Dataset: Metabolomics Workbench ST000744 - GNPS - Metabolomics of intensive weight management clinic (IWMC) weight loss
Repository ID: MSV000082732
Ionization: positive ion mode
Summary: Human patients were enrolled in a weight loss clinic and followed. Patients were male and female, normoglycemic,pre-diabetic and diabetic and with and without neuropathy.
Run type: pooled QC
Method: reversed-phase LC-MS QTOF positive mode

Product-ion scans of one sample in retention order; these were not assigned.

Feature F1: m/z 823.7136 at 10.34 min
mz 550.4901 | relInt 100
mz 524.4750 | relInt 67
mz 578.5213 | relInt 58
mz 549.4869 | relInt 53
mz 523.4714 | relInt 39
mz 552.5060 | relInt 28
mz 577.5176 | relInt 25
mz 551.5018 | relInt 14
mz 522.4567 | relInt 9
mz 606.5539 | relInt 6
mz 521.4561 | relInt 5
mz 806.7307 | relInt 4
mz 580.5400 | relInt 2
mz 605.5457 | relInt 2

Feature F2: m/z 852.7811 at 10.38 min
mz 852.7817 | relInt 100
mz 578.5114 | relInt 20
mz 577.5106 | relInt 13
mz 579.5190 | relInt 12
mz 553.5074 | relInt 10
mz 552.5044 | relInt 9
mz 554.5100 | relInt 8
mz 555.5108 | relInt 5
mz 576.5079 | relInt 5
mz 551.5017 | relInt 5
mz 580.5305 | relInt 3
mz 581.5355 | relInt 2
mz 550.4863 | relInt 1
mz 850.0821 | relInt 1

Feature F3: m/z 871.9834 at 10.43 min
mz 575.5032 | relInt 100
mz 599.5088 | relInt 92
mz 573.4823 | relInt 55
mz 574.4896 | relInt 46
mz 598.4848 | relInt 43
mz 576.5067 | relInt 40
mz 855.7436 | relInt 39
mz 854.7780 | relInt 39
mz 601.5296 | relInt 35
mz 603.5339 | relInt 30
mz 600.5001 | relInt 29
mz 597.4966 | relInt 29
mz 854.7224 | relInt 28
mz 572.4635 | relInt 26

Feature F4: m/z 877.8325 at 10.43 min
mz 578.5165 | relInt 100
mz 577.5109 | relInt 84
mz 603.5262 | relInt 82
mz 604.5301 | relInt 78
mz 579.5243 | relInt 71
mz 580.5279 | relInt 57
mz 576.5062 | relInt 43
mz 602.5225 | relInt 40
mz 860.7664 | relInt 29
mz 575.5003 | relInt 13
mz 601.5190 | relInt 8
mz 605.5390 | relInt 7
mz 606.5442 | relInt 6
mz 842.7626 | relInt 4

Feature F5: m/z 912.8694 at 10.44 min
mz 894.8622 | relInt 100
mz 591.5328 | relInt 38
mz 609.8651 | relInt 16
mz 614.6218 | relInt 16
mz 608.8587 | relInt 14
mz 610.8707 | relInt 13
mz 264.2680 | relInt 12
mz 895.7696 | relInt 12
mz 613.5159 | relInt 11
mz 625.5178 | relInt 10
mz 611.8746 | relInt 9
mz 612.8791 | relInt 6
mz 603.5320 | relInt 4
mz 589.5177 | relInt 3

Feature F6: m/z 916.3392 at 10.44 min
mz 916.3374 | relInt 100
mz 611.8784 | relInt 51
mz 612.8844 | relInt 48
mz 613.8906 | relInt 20
mz 610.8711 | relInt 7
mz 614.8934 | relInt 2

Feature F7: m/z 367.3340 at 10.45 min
mz 88.1128 | relInt 100
mz 367.3370 | relInt 61
mz 89.1161 | relInt 36
mz 322.3102 | relInt 5
mz 159.1170 | relInt 4
mz 161.1298 | relInt 3
mz 135.1163 | relInt 3
mz 145.1005 | relInt 2
mz 173.1318 | relInt 2
mz 280.0958 | relInt 2
mz 199.1459 | relInt 2
mz 257.2300 | relInt 2
mz 227.1799 | relInt 2
mz 147.1171 | relInt 2

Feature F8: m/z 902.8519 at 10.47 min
mz 603.5289 | relInt 100
mz 602.5246 | relInt 78
mz 605.5435 | relInt 77
mz 604.5397 | relInt 67
mz 885.7839 | relInt 62
mz 601.5155 | relInt 55
mz 600.5090 | relInt 30
mz 629.5436 | relInt 22
mz 579.5270 | relInt 18
mz 578.5239 | relInt 17
mz 628.5398 | relInt 16
mz 607.5593 | relInt 13
mz 606.5554 | relInt 11
mz 577.5169 | relInt 10

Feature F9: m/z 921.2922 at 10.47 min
mz 921.2995 | relInt 100
mz 615.9019 | relInt 9
mz 88.1134 | relInt 7
mz 616.8977 | relInt 7
mz 614.9009 | relInt 5
mz 905.7603 | relInt 5
mz 577.5104 | relInt 3
mz 902.8656 | relInt 2

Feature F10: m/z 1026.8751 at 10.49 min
mz 966.7750 | relInt 100
mz 681.5743 | relInt 100
mz 651.5372 | relInt 53
mz 1009.8465 | relInt 51
mz 577.5184 | relInt 40
mz 102.0935 | relInt 30
mz 868.7256 | relInt 30
mz 1009.7932 | relInt 29
mz 901.8096 | relInt 24
mz 653.5598 | relInt 24
mz 628.5435 | relInt 20
mz 1009.6536 | relInt 19
mz 966.7119 | relInt 19
mz 868.7631 | relInt 18

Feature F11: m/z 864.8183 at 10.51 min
mz 591.5267 | relInt 100
mz 565.5109 | relInt 91
mz 564.5008 | relInt 79
mz 590.5228 | relInt 61
mz 577.5140 | relInt 56
mz 567.5279 | relInt 46
mz 566.5237 | relInt 45
mz 579.5224 | relInt 37
mz 576.5063 | relInt 35
mz 578.5194 | relInt 33
mz 605.5428 | relInt 31
mz 563.5022 | relInt 29
mz 604.5367 | relInt 22
mz 549.4856 | relInt 20

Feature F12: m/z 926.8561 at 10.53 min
mz 627.5346 | relInt 100
mz 909.7909 | relInt 90
mz 577.5186 | relInt 78
mz 653.5502 | relInt 77
mz 603.5348 | relInt 74
mz 605.5501 | relInt 68
mz 625.5189 | relInt 43
mz 629.5499 | relInt 21
mz 339.2895 | relInt 12
mz 315.2691 | relInt 11
mz 891.7772 | relInt 11
mz 579.5314 | relInt 9
mz 287.2367 | relInt 8
mz 908.8762 | relInt 8

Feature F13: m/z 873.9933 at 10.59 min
mz 576.5082 | relInt 100
mz 575.5035 | relInt 75
mz 600.5078 | relInt 72
mz 577.5203 | relInt 39
mz 599.4922 | relInt 35
mz 601.5179 | relInt 35
mz 856.7418 | relInt 29
mz 602.5300 | relInt 28
mz 574.4980 | relInt 14
mz 573.4838 | relInt 14
mz 578.5274 | relInt 12
mz 856.8287 | relInt 11
mz 576.6090 | relInt 9
mz 603.5362 | relInt 8

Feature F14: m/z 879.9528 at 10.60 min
mz 579.5265 | relInt 100
mz 580.5300 | relInt 83
mz 605.5425 | relInt 70
mz 578.5218 | relInt 66
mz 606.5457 | relInt 63
mz 604.5397 | relInt 35
mz 577.5151 | relInt 27
mz 581.5414 | relInt 14
mz 582.5449 | relInt 10
mz 576.5085 | relInt 9
mz 862.7866 | relInt 8
mz 603.5339 | relInt 7
mz 876.9984 | relInt 2
mz 607.5590 | relInt 2

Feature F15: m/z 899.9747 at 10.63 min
mz 602.5210 | relInt 100
mz 600.5099 | relInt 73
mz 601.5273 | relInt 54
mz 882.7598 | relInt 48
mz 578.5142 | relInt 33
mz 599.4970 | relInt 32
mz 603.5405 | relInt 26
mz 601.5049 | relInt 19
mz 625.5168 | relInt 18
mz 577.5444 | relInt 17
mz 864.7471 | relInt 11
mz 604.5427 | relInt 9
mz 615.6327 | relInt 8
mz 552.5234 | relInt 7

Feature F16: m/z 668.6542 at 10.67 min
mz 370.3552 | relInt 100
mz 371.3586 | relInt 74
mz 369.3517 | relInt 44
mz 161.1314 | relInt 3
mz 147.1165 | relInt 2
mz 135.1160 | relInt 2
mz 162.1355 | relInt 2
mz 244.2127 | relInt 2
mz 243.2105 | relInt 2
mz 148.1193 | relInt 1
mz 175.1482 | relInt 1
mz 288.2767 | relInt 1
mz 149.1314 | relInt 1
mz 259.2406 | relInt 1

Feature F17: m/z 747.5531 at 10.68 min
mz 747.5550 | relInt 100
mz 319.1946 | relInt 20
mz 369.3505 | relInt 19
mz 379.2158 | relInt 8
mz 379.2796 | relInt 3
mz 147.1147 | relInt 1
mz 257.2343 | relInt 1
mz 161.1341 | relInt 1
mz 215.1772 | relInt 1
mz 149.1374 | relInt 1
mz 203.1734 | relInt 1
mz 243.2096 | relInt 1
mz 233.2270 | relInt 1
mz 201.1696 | relInt 1

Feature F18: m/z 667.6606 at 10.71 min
mz 370.3555 | relInt 100
mz 369.3520 | relInt 75
mz 161.1324 | relInt 3
mz 147.1167 | relInt 3
mz 243.2105 | relInt 2
mz 135.1168 | relInt 2
mz 175.1480 | relInt 2
mz 244.2135 | relInt 2
mz 259.2408 | relInt 1
mz 233.2267 | relInt 1
mz 287.2732 | relInt 1
mz 257.2265 | relInt 1
mz 162.1352 | relInt 1
mz 189.1634 | relInt 1

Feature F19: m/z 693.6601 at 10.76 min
mz 370.3560 | relInt 100
mz 369.3525 | relInt 74
mz 161.1321 | relInt 2
mz 147.1168 | relInt 2
mz 243.2115 | relInt 2
mz 676.6115 | relInt 2
mz 135.1161 | relInt 2
mz 175.1479 | relInt 2
mz 287.2757 | relInt 1
mz 259.2439 | relInt 1
mz 149.1333 | relInt 1
mz 288.2773 | relInt 1
mz 189.1634 | relInt 1
mz 162.1359 | relInt 1

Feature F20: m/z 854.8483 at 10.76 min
mz 581.5419 | relInt 100
mz 580.5383 | relInt 82
mz 553.5108 | relInt 57
mz 552.5081 | relInt 50
mz 579.5334 | relInt 24
mz 551.5041 | relInt 18
mz 609.5725 | relInt 3
mz 608.5675 | relInt 3
mz 239.2365 | relInt 1
mz 852.0805 | relInt 1

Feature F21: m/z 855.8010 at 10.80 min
mz 855.8088 | relInt 100
mz 581.5355 | relInt 18
mz 582.5428 | relInt 15
mz 580.5389 | relInt 11
mz 554.5101 | relInt 10
mz 553.5076 | relInt 10
mz 552.5117 | relInt 7
mz 579.5310 | relInt 4
mz 585.5412 | relInt 2
mz 551.5145 | relInt 2
mz 577.5237 | relInt 1
mz 599.5096 | relInt 1
mz 551.4880 | relInt 1
mz 609.5884 | relInt 1

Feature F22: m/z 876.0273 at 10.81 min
mz 602.5209 | relInt 100
mz 576.5037 | relInt 83
mz 578.5226 | relInt 81
mz 577.5161 | relInt 77
mz 575.5024 | relInt 40
mz 601.5175 | relInt 36
mz 603.5393 | relInt 21
mz 858.7700 | relInt 19
mz 604.5292 | relInt 9
mz 313.2744 | relInt 3
mz 858.8956 | relInt 2

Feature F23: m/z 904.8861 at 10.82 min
mz 605.5485 | relInt 100
mz 603.5330 | relInt 83
mz 607.5616 | relInt 40
mz 631.5655 | relInt 26
mz 577.5189 | relInt 18
mz 887.8085 | relInt 13
mz 575.5038 | relInt 9
mz 265.2530 | relInt 6
mz 901.9437 | relInt 5
mz 341.3059 | relInt 3
mz 339.2895 | relInt 3
mz 579.5341 | relInt 3
mz 267.2685 | relInt 2
mz 263.2372 | relInt 2

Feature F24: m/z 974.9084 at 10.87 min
mz 974.9009 | relInt 100
mz 873.7770 | relInt 15
mz 88.1127 | relInt 8
mz 872.7746 | relInt 4
mz 581.5157 | relInt 1
mz 603.5355 | relInt 1
mz 579.5093 | relInt 1

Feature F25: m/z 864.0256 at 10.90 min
mz 590.5576 | relInt 100
mz 564.5434 | relInt 97
mz 563.5390 | relInt 47
mz 589.5539 | relInt 37
mz 846.7975 | relInt 34
mz 578.5225 | relInt 22
mz 577.5151 | relInt 8
mz 604.5402 | relInt 5
mz 565.5478 | relInt 3
mz 566.5546 | relInt 2
mz 603.5309 | relInt 2
mz 591.5555 | relInt 1
mz 307.3029 | relInt 1
mz 606.5605 | relInt 1

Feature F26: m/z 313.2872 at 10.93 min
mz 313.2893 | relInt 100
mz 149.0235 | relInt 69
mz 91.0553 | relInt 55
mz 149.1313 | relInt 14
mz 227.0022 | relInt 10
mz 119.0840 | relInt 9
mz 203.1801 | relInt 9
mz 205.0918 | relInt 7
mz 257.2306 | relInt 7
mz 163.1420 | relInt 7
mz 222.1202 | relInt 5
mz 135.1205 | relInt 5
mz 271.9443 | relInt 4
mz 245.2148 | relInt 4

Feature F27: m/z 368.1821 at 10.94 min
mz 88.1138 | relInt 100
mz 89.1176 | relInt 45
mz 90.1191 | relInt 8
mz 351.1693 | relInt 6
mz 323.3127 | relInt 5
mz 233.2127 | relInt 5
mz 323.3282 | relInt 4
mz 199.9679 | relInt 3
mz 191.1751 | relInt 3
mz 177.1681 | relInt 3
mz 161.1246 | relInt 2
mz 281.0951 | relInt 1
mz 259.2549 | relInt 1
mz 201.1573 | relInt 1

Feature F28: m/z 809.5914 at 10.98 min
mz 809.5889 | relInt 100
mz 749.5740 | relInt 80
mz 369.3533 | relInt 23
mz 381.2298 | relInt 9
mz 184.0735 | relInt 6
mz 321.2070 | relInt 5
mz 750.5806 | relInt 5
mz 767.5863 | relInt 3
mz 626.5154 | relInt 2
mz 750.5345 | relInt 2
mz 403.2107 | relInt 1
mz 792.7845 | relInt 1
mz 524.4734 | relInt 1
mz 626.5720 | relInt 1

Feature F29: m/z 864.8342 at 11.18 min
mz 864.8310 | relInt 100
mz 591.5679 | relInt 92
mz 565.5560 | relInt 69
mz 563.5380 | relInt 18
mz 577.5189 | relInt 17
mz 847.8128 | relInt 14
mz 593.5914 | relInt 4
mz 619.6132 | relInt 4
mz 605.5591 | relInt 3
mz 579.5284 | relInt 2
mz 647.6415 | relInt 1
mz 369.3558 | relInt 1
mz 579.5499 | relInt 1

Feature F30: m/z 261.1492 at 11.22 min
mz 98.9763 | relInt 100
mz 158.9950 | relInt 38
mz 244.1134 | relInt 35
mz 142.0425 | relInt 33
mz 149.1339 | relInt 27
mz 200.0549 | relInt 21
mz 140.9939 | relInt 20
mz 201.0613 | relInt 18
mz 201.0779 | relInt 18
mz 140.0022 | relInt 16
mz 226.1516 | relInt 15
mz 200.0779 | relInt 14
mz 99.9804 | relInt 12
mz 96.9225 | relInt 10

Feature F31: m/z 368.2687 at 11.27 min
mz 88.1133 | relInt 100
mz 368.2737 | relInt 67
mz 89.1154 | relInt 42
mz 90.1192 | relInt 6
mz 323.3205 | relInt 6
mz 102.0961 | relInt 3
mz 281.0934 | relInt 3
mz 149.0235 | relInt 2
mz 280.0921 | relInt 2
mz 102.1337 | relInt 2
mz 199.9655 | relInt 2
mz 101.0569 | relInt 2
mz 102.0861 | relInt 1

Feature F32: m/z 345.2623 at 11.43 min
mz 285.1668 | relInt 100
mz 328.0883 | relInt 42
mz 181.0140 | relInt 25
mz 309.2389 | relInt 21
mz 328.0104 | relInt 19
mz 262.9710 | relInt 17
mz 304.1465 | relInt 15
mz 262.9892 | relInt 14
mz 229.1004 | relInt 10
mz 327.2673 | relInt 10
mz 88.1159 | relInt 9
mz 104.9937 | relInt 9
mz 226.9917 | relInt 8
mz 155.0368 | relInt 8

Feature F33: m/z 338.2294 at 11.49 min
mz 338.2302 | relInt 100
mz 59.0629 | relInt 90
mz 60.0825 | relInt 27
mz 149.0243 | relInt 14
mz 60.0637 | relInt 10
mz 279.1530 | relInt 9
mz 277.9632 | relInt 8
mz 279.1631 | relInt 6
mz 69.0724 | relInt 6
mz 321.3265 | relInt 6
mz 88.1127 | relInt 5
mz 101.0576 | relInt 5
mz 102.1278 | relInt 4
mz 280.1032 | relInt 4

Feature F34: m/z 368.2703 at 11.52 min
mz 88.1133 | relInt 100
mz 368.2707 | relInt 68
mz 89.1166 | relInt 45
mz 90.1189 | relInt 9
mz 199.9655 | relInt 7
mz 323.3133 | relInt 7
mz 281.0970 | relInt 4
mz 102.0920 | relInt 3
mz 102.1280 | relInt 2
mz 333.2795 | relInt 2
mz 307.9582 | relInt 2
mz 247.8880 | relInt 1
mz 302.1507 | relInt 1

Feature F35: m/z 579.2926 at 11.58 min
mz 301.1420 | relInt 100
mz 579.2930 | relInt 20

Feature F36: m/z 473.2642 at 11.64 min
mz 473.2654 | relInt 100
mz 413.2647 | relInt 58
mz 59.0626 | relInt 11
mz 414.2706 | relInt 8
mz 378.9115 | relInt 5
mz 301.1433 | relInt 4
mz 88.1110 | relInt 4
mz 438.9258 | relInt 4
mz 226.9963 | relInt 2
mz 368.9800 | relInt 2
mz 415.2612 | relInt 2
mz 455.3741 | relInt 2
mz 211.0029 | relInt 2
mz 325.0143 | relInt 2

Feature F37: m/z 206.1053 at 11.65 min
mz 150.0263 | relInt 100
mz 164.9521 | relInt 51
mz 149.0238 | relInt 45
mz 119.0294 | relInt 26
mz 188.9901 | relInt 14
mz 105.9514 | relInt 14
mz 129.9599 | relInt 9
mz 171.9737 | relInt 7
mz 121.0272 | relInt 6
mz 187.9844 | relInt 6
mz 88.1133 | relInt 5
mz 104.9953 | relInt 5
mz 192.9608 | relInt 5
mz 189.9800 | relInt 5

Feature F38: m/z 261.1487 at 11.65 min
mz 98.9745 | relInt 100
mz 242.9672 | relInt 60
mz 201.0565 | relInt 48
mz 159.0332 | relInt 42
mz 157.0314 | relInt 24
mz 226.1920 | relInt 22
mz 140.0071 | relInt 17
mz 156.9836 | relInt 12
mz 243.1893 | relInt 7
mz 99.9836 | relInt 7
mz 220.1057 | relInt 7
mz 203.0225 | relInt 7
mz 99.9748 | relInt 5

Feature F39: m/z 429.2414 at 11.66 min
mz 429.2409 | relInt 100
mz 165.0900 | relInt 77
mz 163.1106 | relInt 15
mz 205.1220 | relInt 14
mz 233.1529 | relInt 10
mz 149.0989 | relInt 9
mz 191.1038 | relInt 8
mz 177.0907 | relInt 8
mz 219.1383 | relInt 7
mz 373.3213 | relInt 6
mz 401.3375 | relInt 5
mz 411.3668 | relInt 5
mz 175.1119 | relInt 5
mz 383.3318 | relInt 5

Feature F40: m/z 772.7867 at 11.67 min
mz 772.7943 | relInt 100
mz 755.7712 | relInt 67
mz 475.5209 | relInt 35
mz 298.2750 | relInt 5
mz 492.5538 | relInt 4
mz 571.6237 | relInt 4
mz 279.2248 | relInt 4
mz 184.0742 | relInt 3
mz 643.6400 | relInt 3
mz 473.4945 | relInt 2
mz 657.6571 | relInt 2
mz 153.1639 | relInt 2
mz 97.1014 | relInt 2
mz 69.0745 | relInt 1

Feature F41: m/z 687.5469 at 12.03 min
mz 392.2863 | relInt 100
mz 391.2854 | relInt 67
mz 149.0232 | relInt 39
mz 279.1586 | relInt 34
mz 280.1632 | relInt 22
mz 150.0267 | relInt 13
mz 205.0837 | relInt 12
mz 408.3109 | relInt 9
mz 167.0337 | relInt 9
mz 319.2220 | relInt 8
mz 627.8448 | relInt 7
mz 524.4930 | relInt 7
mz 669.2120 | relInt 6
mz 636.3840 | relInt 5

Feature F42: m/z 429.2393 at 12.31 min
mz 429.2405 | relInt 100
mz 165.0905 | relInt 23
mz 163.1120 | relInt 4
mz 324.9638 | relInt 4
mz 205.1226 | relInt 4
mz 383.3235 | relInt 3
mz 191.1105 | relInt 3
mz 371.1736 | relInt 3
mz 411.3526 | relInt 2
mz 368.9534 | relInt 2
mz 149.0989 | relInt 2
mz 401.3355 | relInt 2
mz 59.0626 | relInt 2
mz 177.0863 | relInt 2
